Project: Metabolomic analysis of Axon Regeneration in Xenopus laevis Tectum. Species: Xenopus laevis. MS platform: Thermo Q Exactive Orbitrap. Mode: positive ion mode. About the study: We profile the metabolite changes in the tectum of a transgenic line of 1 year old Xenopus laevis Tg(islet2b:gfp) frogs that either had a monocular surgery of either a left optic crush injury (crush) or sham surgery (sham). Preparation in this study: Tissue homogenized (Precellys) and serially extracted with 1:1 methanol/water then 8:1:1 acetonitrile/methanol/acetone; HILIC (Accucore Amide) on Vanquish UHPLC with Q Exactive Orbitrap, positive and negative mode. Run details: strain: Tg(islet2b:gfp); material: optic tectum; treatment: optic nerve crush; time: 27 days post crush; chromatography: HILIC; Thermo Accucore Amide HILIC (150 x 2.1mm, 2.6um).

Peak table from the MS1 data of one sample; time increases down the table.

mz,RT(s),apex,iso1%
182.190,123,2.0e5,-
675.325,123,2.0e5,33
100.112,123,2.0e5,-
527.273,123,2.0e5,36
516.301,123,1.9e5,-
371.092,123,1.9e5,-
313.321,123,1.9e5,-
449.286,123,1.9e5,27
172.980,123,1.9e5,-
330.315,123,1.9e5,-
478.292,123,1.9e5,-
366.291,123,1.9e5,-
148.097,123,1.9e5,-
483.247,123,1.9e5,-
398.241,123,1.8e5,-
160.133,123,1.8e5,-
91.055,123,1.8e5,-
368.424,123,1.8e5,-
195.149,123,1.8e5,-
537.339,123,1.7e5,-
685.391,123,1.7e5,35
581.256,123,1.7e5,-
156.042,123,1.7e5,-
702.498,123,1.7e5,32
521.256,123,1.7e5,-
719.352,123,1.7e5,41
255.156,123,1.7e5,-
122.096,123,1.6e5,-
374.341,123,1.6e5,-
240.967,123,1.6e5,-
285.290,123,1.6e5,-
129.139,123,1.6e5,-
460.268,123,1.5e5,-
742.448,123,1.5e5,39
780.457,123,1.5e5,46
123.079,123,1.5e5,-
158.154,123,1.5e5,-
338.260,123,1.4e5,-
81.045,123,1.4e5,-
723.427,123,1.4e5,-
271.274,123,1.4e5,-
465.260,123,1.4e5,-
658.472,123,1.4e5,-
285.328,123,1.4e5,-
289.141,123,1.4e5,-
303.141,123,1.4e5,-
220.090,123,1.4e5,-
158.964,123,1.4e5,-
571.300,123,1.4e5,-
416.284,123,1.4e5,-
228.232,123,1.4e5,-
741.386,123,1.4e5,11
258.279,123,1.4e5,-
405.260,123,1.3e5,-
302.284,123,1.3e5,-
193.181,123,1.3e5,-
172.169,123,1.3e5,-
114.128,123,1.3e5,-
270.315,123,1.3e5,-
186.185,123,1.3e5,-
188.164,123,1.3e5,-
767.454,123,1.2e5,-
499.221,123,1.2e5,-
150.128,123,1.2e5,-
372.258,123,1.2e5,-
746.524,123,1.2e5,50
581.364,123,1.2e5,-
120.081,123,1.2e5,-
790.551,123,1.2e5,44
477.230,123,1.1e5,-
226.951,123,1.1e5,-
117.102,123,1.1e5,-
614.446,123,1.1e5,-
342.211,123,1.1e5,-
414.214,123,1.1e5,-
504.336,123,1.1e5,-
259.115,123,1.1e5,-
356.315,123,1.1e5,-
636.415,123,1.1e5,-
268.211,123,1.1e5,-
174.149,123,1.1e5,-
482.404,123,1.1e5,-
729.417,123,1.1e5,-
200.201,123,1.1e5,-
296.243,123,1.1e5,-
283.175,123,1.0e5,-
449.348,123,1.0e5,-
95.061,123,1.0e5,-
786.474,123,1.0e5,52
69.045,123,1.0e5,-
214.216,123,1.0e5,-
319.115,123,1.0e5,-
537.230,123,1.0e5,-
347.167,123,1.0e5,-
155.118,123,1.0e5,-
210.133,123,1.0e5,-
155.154,123,1.0e5,-
190.107,123,1.0e5,-
460.310,123,1.0e5,-
123.055,123,9.9e4,-
312.362,123,9.8e4,-
679.401,123,9.7e4,-
763.378,123,9.7e4,-
280.299,123,9.7e4,-
202.180,123,9.7e4,-
252.144,123,9.5e4,-
443.333,123,9.5e4,-
363.141,123,9.5e4,-
141.102,123,9.4e4,-
206.102,123,9.3e4,-
387.086,123,9.3e4,-
286.273,123,9.3e4,-
386.238,123,9.3e4,-
299.305,123,9.3e4,-
254.284,123,9.2e4,-
615.326,123,9.1e4,-
196.144,123,9.1e4,-
389.250,123,9.1e4,-
635.375,123,9.0e4,-
439.221,123,9.0e4,-
526.430,123,8.9e4,-
71.082,123,8.9e4,-
173.107,123,8.8e4,-
438.378,123,8.7e4,-
67.597,123,8.6e4,-
405.052,123,8.6e4,-
370.367,123,8.5e4,-
222.170,123,8.5e4,-
407.167,123,8.5e4,-
165.138,123,8.5e4,-
123.971,123,8.4e4,-
272.294,123,8.4e4,-
477.342,123,8.1e4,-
242.247,123,8.1e4,-
250.201,123,8.1e4,-
570.456,123,8.0e4,-
483.164,123,8.0e4,-
415.302,123,7.9e4,-
440.409,123,7.9e4,-
148.993,123,7.9e4,-
326.217,123,7.8e4,-
472.362,123,7.8e4,-
137.059,123,7.7e4,-
625.391,123,7.7e4,-
752.514,123,7.6e4,-
556.440,123,7.6e4,-
773.443,123,7.5e4,-
434.266,123,7.4e4,-
168.065,123,7.3e4,-
394.352,123,7.3e4,-
399.307,123,7.3e4,-
459.328,123,7.2e4,-
570.420,123,7.2e4,-
591.349,123,7.1e4,-
328.320,123,7.0e4,-
811.480,123,7.0e4,-
391.193,123,7.0e4,-
472.274,123,6.9e4,-
807.404,123,6.7e4,-
834.577,123,6.7e4,-
659.352,123,6.6e4,-
855.505,123,6.6e4,-
878.603,123,6.5e4,-
276.268,123,6.5e4,-
675.438,123,6.4e4,-
430.264,123,6.2e4,-
454.373,123,6.2e4,-
516.388,123,6.1e4,-
487.359,123,6.1e4,-
474.290,123,6.0e4,-
115.123,123,5.9e4,-
495.089,123,5.9e4,-
512.415,123,5.9e4,-
480.289,123,5.8e4,-
686.503,123,5.8e4,-
291.216,123,5.7e4,-
396.331,123,5.5e4,-
410.347,123,5.5e4,-
97.076,123,5.4e4,-
468.388,123,5.4e4,-
498.399,123,5.4e4,-
703.377,123,5.4e4,-
424.362,123,5.4e4,-
365.156,127,6.5e5,13
409.182,127,6.4e5,18
318.291,127,6.3e5,19
692.405,127,5.7e5,30
349.182,127,5.6e5,15
525.287,127,5.6e5,24
673.339,127,5.6e5,29
481.261,127,5.5e5,24
256.175,127,5.4e5,-
569.313,127,5.4e5,31
125.107,127,5.2e5,-
613.339,127,5.1e5,28
321.130,127,5.1e5,-
118.123,127,5.1e5,-
198.097,127,4.9e5,-
393.208,127,4.8e5,17
346.310,127,4.8e5,14
